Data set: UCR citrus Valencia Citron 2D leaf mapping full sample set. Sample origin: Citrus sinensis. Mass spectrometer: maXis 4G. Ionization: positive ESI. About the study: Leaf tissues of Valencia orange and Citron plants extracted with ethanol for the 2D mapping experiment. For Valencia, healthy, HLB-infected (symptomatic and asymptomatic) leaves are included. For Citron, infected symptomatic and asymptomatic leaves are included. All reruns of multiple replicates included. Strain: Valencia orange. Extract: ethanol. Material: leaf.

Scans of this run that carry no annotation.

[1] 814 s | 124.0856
(83.0589 2); (84.0405 1); (105.9515 1); (121.9614 1); (124.0858 100)

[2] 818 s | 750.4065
(132.9929 5); (147.1163 3); (182.0861 3); (189.1675 5); (207.0208 3); (216.0022 4); (220.1017 3); (226.1728 3); (253.1041 3); (262.1143 3); (302.0263 3); (313.9646 3); (331.1505 4); (333.0660 5); (335.0752 4); (351.0764 3); (375.2516 3); (387.1761 3); (414.7696 3); (415.0942 5); (457.2621 3); (471.1478 4); (473.1470 5); (510.2030 3); (522.2341 11); (628.4664 4); (631.4230 4); (677.2704 5); (693.3359 19); (694.3517 15); (695.3516 11); (709.3807 100); (710.3817 43); (711.3816 53); (712.3878 23); (713.4095 4)

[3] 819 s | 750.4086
(219.0933 4); (317.0308 3); (331.1413 4); (333.0660 3); (387.2059 3); (488.1961 2); (489.1710 2); (638.2897 4); (693.3513 12); (694.3658 6); (695.3540 8); (709.3782 100); (710.3806 52); (711.3775 48); (712.3842 21); (750.4011 3)

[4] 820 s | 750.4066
(331.1501 5); (387.2085 2); (471.1476 4); (693.3503 12); (694.3572 5); (695.3498 6); (696.3649 3); (709.3811 100); (710.3862 41); (711.3807 50); (712.3896 15)

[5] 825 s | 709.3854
(109.0775 14); (132.1014 20); (181.0998 15); (197.0721 9); (205.1533 10); (207.0874 10); (219.0914 10); (240.0161 15); (242.7332 10); (252.1656 12); (311.1457 10); (317.0336 17); (331.1226 8); (353.1565 7); (383.0890 12); (448.1480 10); (471.1002 9); (473.1457 8); (502.2091 7); (505.1929 13); (523.2228 8); (552.2412 9); (575.3652 7); (640.2580 8); (640.2907 9); (653.3113 6); (690.6326 9); (693.3344 9); (693.3720 6); (694.3718 15); (695.3353 10); (705.3502 7); (707.3917 5); (709.3828 100)

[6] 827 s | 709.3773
(168.0363 4); (184.8781 6); (220.0131 5); (243.0640 5); (244.9827 6); (258.0439 5); (264.1993 4); (317.8294 4); (331.1378 6); (336.0786 5); (349.1241 6); (370.1995 5); (385.1679 5); (399.2440 5); (425.2511 9); (431.1187 10); (448.1592 5); (455.1280 4); (471.1500 7); (472.1562 6); (487.3415 6); (495.2758 7); (505.1991 9); (519.3048 4); (564.3999 6); (568.6102 5); (599.2652 6); (609.3817 5); (626.0033 9); (641.9222 6); (678.3247 5); (693.3520 14); (694.3685 6); (705.7123 7); (707.3524 9); (709.3851 100)

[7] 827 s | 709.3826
(97.0632 4); (179.0640 3); (186.0873 4); (203.1238 3); (207.0157 2); (219.0921 6); (232.9776 2); (238.1132 4); (239.1573 4); (265.0422 3); (275.8738 2); (284.0932 2); (297.1273 3); (312.1499 3); (327.8275 3); (331.1138 4); (351.1717 3); (371.8562 3); (401.2036 3); (418.2174 3); (485.3927 3); (486.3991 3); (504.1880 3); (576.3204 3); (620.0227 5); (637.2867 4); (647.4563 17); (648.4731 7); (663.4583 3); (667.6647 3); (674.6230 2); (685.4150 4); (685.6785 2); (693.3760 3); (706.4529 3); (709.3800 100)

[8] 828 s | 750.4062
(219.0924 6); (331.1443 4); (333.0676 3); (387.2096 4); (471.1519 3); (487.1821 3); (693.3478 14); (694.3497 6); (695.3480 6); (696.3484 3); (709.3807 100); (710.3846 44); (711.3799 50); (712.3810 16); (713.3845 2)

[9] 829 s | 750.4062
(219.0937 4); (331.1456 6); (333.0656 3); (387.2075 4); (431.1198 2); (471.1489 4); (473.1516 2); (487.1770 4); (489.1744 2); (505.1891 2); (637.2900 2); (653.3218 3); (693.3464 15); (694.3492 7); (695.3490 8); (696.3541 3); (709.3796 100); (710.3817 43); (711.3809 51); (712.3808 15); (713.3843 3)

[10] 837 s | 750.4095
(133.9723 3); (219.0990 4); (253.0494 4); (271.0973 3); (283.8167 4); (317.0486 5); (331.1442 6); (335.0643 3); (337.0975 3); (337.1414 3); (385.1562 3); (387.1975 4); (409.1889 3); (447.1433 3); (459.9484 3); (472.1489 4); (489.1819 6); (491.1047 4); (504.2318 3); (553.1671 3); (598.2822 4); (625.0011 7); (639.2881 3); (681.3373 3); (693.2808 3); (693.3494 15); (694.3504 6); (694.7720 3); (695.3586 3); (696.3820 5); (705.8199 3); (709.2717 3); (709.3776 100); (710.3823 29); (711.3836 36); (712.3892 15)

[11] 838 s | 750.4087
(107.9640 5); (123.0394 10); (157.0130 5); (181.9556 4); (215.0362 5); (219.0874 5); (237.9784 5); (257.0070 4); (301.0299 6); (315.0648 7); (331.1455 7); (340.1879 5); (359.0602 4); (373.1882 4); (418.7688 4); (432.1273 6); (433.1653 4); (435.2465 5); (439.1797 4); (443.1920 5); (521.1368 4); (545.9098 4); (572.2442 4); (581.2809 6); (639.2780 4); (655.3220 4); (691.7778 5); (693.3475 11); (694.3588 9); (695.3538 11); (696.2764 4); (709.3018 4); (709.3815 100); (710.3859 69); (711.3772 60); (712.3759 22)

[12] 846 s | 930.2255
(149.0421 4); (223.0614 12); (227.0278 4); (239.1034 4); (250.9845 3); (266.9989 4); (267.0244 3); (267.9980 3); (284.0264 3); (285.0149 9); (287.0084 7); (299.0603 4); (300.0672 5); (303.0216 3); (323.0856 4); (343.0083 6); (355.0703 10); (356.0763 8); (357.0636 10); (358.0725 5); (359.0254 8); (361.0305 11); (364.0156 4); (371.0995 9); (372.1066 6); (373.0989 5); (420.9897 3); (429.0885 4); (429.1264 4); (431.0886 4); (445.1064 4); (445.1919 4); (448.1206 6); (519.1008 4); (682.2797 4); (930.2284 100)

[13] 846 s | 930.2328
(106.9647 7); (163.0777 8); (167.0397 8); (220.0782 7); (225.0461 8); (226.0446 16); (268.9747 11); (269.0221 6); (281.0535 9); (298.0735 6); (299.0600 17); (299.0776 22); (300.0579 10); (300.0896 6); (301.0598 17); (355.0653 15); (356.0556 9); (356.0773 8); (357.0753 18); (359.0330 11); (361.0089 7); (371.1051 17); (372.0943 21); (373.1024 17); (373.1507 6); (374.1029 15); (375.0765 7); (429.0866 13); (431.0990 24); (445.1178 17); (446.1297 8); (447.1259 7); (447.1639 8); (572.8771 9); (928.1566 7); (930.2343 100)

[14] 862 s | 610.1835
(80.9463 8); (174.0021 11); (184.8960 11); (190.0640 14); (193.0793 9); (198.8597 8); (221.0822 30); (239.0988 43); (240.1012 8); (241.0997 12); (251.0930 14); (267.0002 23); (268.9791 22); (281.0477 14); (285.0113 35); (286.0132 10); (286.9987 15); (299.0624 27); (302.8167 10); (308.8367 10); (342.9905 9); (344.9741 16); (355.0715 75); (356.0762 40); (357.0696 29); (359.0567 9); (373.0818 12); (395.8745 10); (401.9855 12); (402.9773 16); (415.0371 18); (459.7236 11); (489.0669 11); (577.1401 12); (584.2837 9); (610.1821 100)

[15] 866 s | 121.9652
(95.0560 1); (121.9651 100)

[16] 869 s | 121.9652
(116.9730 2); (121.9649 100)

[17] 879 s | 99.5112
(78.9973 11); (84.9953 5); (88.0037 40); (88.9994 25); (97.0078 100); (97.0975 5); (97.1170 6); (98.0067 17)

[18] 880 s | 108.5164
(88.0028 21); (89.0088 25); (96.0146 11); (98.0114 100); (106.0129 15); (107.0124 24)

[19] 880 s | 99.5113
(79.9966 5); (82.0626 3); (88.0025 71); (89.0006 24); (94.0018 4); (97.0083 100); (98.0064 38)

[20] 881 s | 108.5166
(77.9981 5); (78.9975 9); (80.9321 9); (86.0034 17); (87.0027 71); (88.0066 13); (96.0093 42); (97.0087 60); (98.0128 100); (98.9404 11); (106.0132 33)

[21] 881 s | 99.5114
(78.9992 7); (79.9953 5); (83.0824 3); (83.9969 8); (84.9405 2); (86.9981 6); (88.0035 72); (89.0008 14); (91.9668 3); (92.9467 3); (94.9415 2); (97.0090 100); (97.9516 4); (98.0065 23)

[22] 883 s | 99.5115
(76.9319 5); (77.9885 7); (77.9981 11); (78.9766 9); (78.9991 25); (87.0023 13); (88.0036 95); (89.0003 12); (93.0003 7); (96.0082 10); (97.0087 100); (98.0034 30)

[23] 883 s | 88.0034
(76.9985 90); (83.9991 100); (85.0033 39); (85.9250 42); (86.0061 94)

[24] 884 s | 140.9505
(74.9508 3); (81.9535 3); (84.9474 4); (88.9252 2); (90.9421 3); (98.8963 4); (98.9731 22); (99.9433 6); (100.9404 6); (106.9435 9); (107.9475 2); (108.9544 7); (112.9544 4); (113.9601 7); (116.9841 5); (117.9328 2); (118.9377 3); (118.9603 3); (119.9527 7); (124.9516 3); (128.9480 9); (129.9516 3); (130.9632 3); (131.9716 4); (133.9742 2); (136.9581 3); (138.9468 2); (140.9491 100)

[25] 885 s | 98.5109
(77.9977 12); (82.9948 2); (86.0042 4); (87.0037 100); (87.0833 2); (88.0032 20); (89.0003 3); (95.0172 3); (96.0084 50); (97.0074 24)

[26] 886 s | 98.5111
(77.9982 15); (82.9958 4); (86.0044 2); (87.0035 100); (88.0033 6); (90.9464 4); (92.9460 2); (95.0108 2); (96.0088 44); (97.0077 27)

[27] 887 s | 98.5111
(77.9970 23); (78.9971 4); (82.9929 3); (86.0060 8); (87.0035 100); (88.0012 8); (88.0241 4); (88.9485 3); (88.9666 3); (88.9978 3); (95.0136 3); (96.0089 79); (97.0097 30)

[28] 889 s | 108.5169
(77.9969 40); (87.0037 100); (88.0228 7); (95.0103 8); (96.0094 49); (97.0268 16); (99.9462 5); (105.0139 7); (106.0338 11); (107.0151 3)

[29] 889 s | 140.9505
(83.9323 5); (85.9428 5); (88.9294 4); (90.9486 28); (97.9580 5); (111.9450 4); (113.9638 11); (114.9814 7); (115.9777 6); (116.9820 14); (118.0353 10); (118.9777 8); (126.9744 6); (128.9540 3); (128.9887 5); (130.9603 3); (131.9492 5); (131.9736 14); (134.9874 3); (140.9500 100)

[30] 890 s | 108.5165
(77.9981 16); (86.0059 22); (86.9800 5); (87.0030 100); (88.0213 8); (90.9868 5); (96.0079 80); (97.0284 7); (98.0108 4); (105.0144 25); (106.0066 6); (106.0355 7)

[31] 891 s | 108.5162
(77.0001 6); (77.9976 20); (85.0075 2); (85.0508 2); (86.0046 13); (87.0028 100); (88.0053 2); (89.9399 2); (95.0112 6); (96.0075 38); (97.0270 11); (98.0155 9); (99.9460 13); (106.0321 9)

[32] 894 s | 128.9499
(87.9677 7); (88.9530 8); (88.9658 9); (89.9472 12); (97.0277 10); (97.9803 13); (106.0324 9); (118.9423 6); (125.9599 7); (128.9475 100)

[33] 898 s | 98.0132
(77.9985 10); (82.9964 6); (87.0046 100); (88.0034 11); (89.0061 6); (90.9305 4); (90.9475 17); (94.1197 3); (96.0081 22); (98.0164 3)

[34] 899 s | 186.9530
(88.9322 15); (95.9737 16); (97.9912 16); (100.9439 16); (102.9497 12); (103.9402 17); (105.9338 25); (107.0827 13); (107.9539 15); (110.9677 14); (112.9508 17); (114.9583 15); (116.9708 33); (117.9382 19); (118.9416 64); (119.9766 16); (121.0155 17); (128.9474 52); (131.9783 21); (132.9606 38); (135.9448 33); (143.9391 15); (143.9627 27); (145.9277 60); (146.9599 20); (153.9540 15); (153.9808 19); (155.9694 21); (156.9442 24); (158.9609 17); (163.0353 26); (163.9397 100); (179.9027 16); (181.0182 13); (181.9597 27); (185.0731 16)
